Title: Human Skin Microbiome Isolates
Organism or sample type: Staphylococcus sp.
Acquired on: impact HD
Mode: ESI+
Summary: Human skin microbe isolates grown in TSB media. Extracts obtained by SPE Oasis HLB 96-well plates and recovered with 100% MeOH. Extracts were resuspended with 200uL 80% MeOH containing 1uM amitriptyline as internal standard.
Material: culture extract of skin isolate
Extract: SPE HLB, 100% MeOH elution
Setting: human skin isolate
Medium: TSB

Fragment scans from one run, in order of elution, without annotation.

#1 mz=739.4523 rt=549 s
strong (>30%): 739.4517 198.9550
medium (5-30%): 216.9674 497.2217 475.2374 287.1823
weak (<5%): 423.1808 737.4384 299.2438 194.9811 176.9709 199.9573 603.5296 721.4471

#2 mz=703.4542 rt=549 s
strong (>30%): 194.9833
medium (5-30%): 509.4545 703.4534 510.4535
weak (<5%): 531.4335 195.9853 532.4420 176.9723 535.4719 226.9343

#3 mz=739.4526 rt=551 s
strong (>30%): 739.4513 198.9546
medium (5-30%): 216.9673 475.2390 287.1824 497.2242
weak (<5%): 194.9819 423.1851 176.9707 476.2447 603.5371 737.4338 199.9619 226.9360 665.4197

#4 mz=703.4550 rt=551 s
strong (>30%): 194.9832
medium (5-30%): 509.4537 703.4514 510.4547
weak (<5%): 195.9867 531.4372 226.9340 535.4700 158.9391 701.3990 196.9870

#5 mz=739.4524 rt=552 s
strong (>30%): 739.4525 198.9551
medium (5-30%): 216.9658 497.2215 475.2389 287.1840
weak (<5%): 194.9835 423.1811 603.5326 199.9590 476.2427 226.9334 498.2219 665.4186 176.9708 737.4366 158.9377 288.1852

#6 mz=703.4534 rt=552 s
strong (>30%): 194.9835
medium (5-30%): 509.4532 703.4561 510.4567 226.9350
weak (<5%): 195.9857 531.4319 176.9694 535.4709 158.9408 109.0732

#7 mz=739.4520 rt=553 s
strong (>30%): 739.4531 198.9550
medium (5-30%): 216.9669 475.2397 497.2217 287.1820
weak (<5%): 194.9834 423.1819 176.9709 737.4350 498.2282 226.9349 603.5352 476.2448 665.4160 199.9585

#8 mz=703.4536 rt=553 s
strong (>30%): 194.9833
medium (5-30%): 509.4529 226.9338 703.4517 510.4600
weak (<5%): 195.9868 531.4363 511.4575 176.9713 158.9403 535.4728

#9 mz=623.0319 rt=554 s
strong (>30%): 623.0322 540.0046 477.9854 558.0135
medium (5-30%): 475.9903 393.9648 455.9839 413.9705 415.9648 331.9430 541.0063 351.9512 289.9307 353.9456 226.9355 457.9754 559.0217
weak (<5%): 269.9215

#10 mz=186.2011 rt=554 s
strong (>30%): 186.2012
medium (5-30%): 74.0630 184.0728
weak (<5%): 106.8713 169.0508

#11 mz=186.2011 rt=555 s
strong (>30%): 186.2003
medium (5-30%): 184.0727 74.0626 142.1369 162.9704 143.0443
weak (<5%): 116.0314

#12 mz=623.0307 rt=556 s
strong (>30%): 540.0039 623.0313 477.9851 558.0143
medium (5-30%): 455.9826 393.9621 475.9900 415.9643 226.9344 413.9711 541.0042 331.9438 457.9801 351.9497 216.9047 158.9412 289.9316
weak (<5%): 602.0240
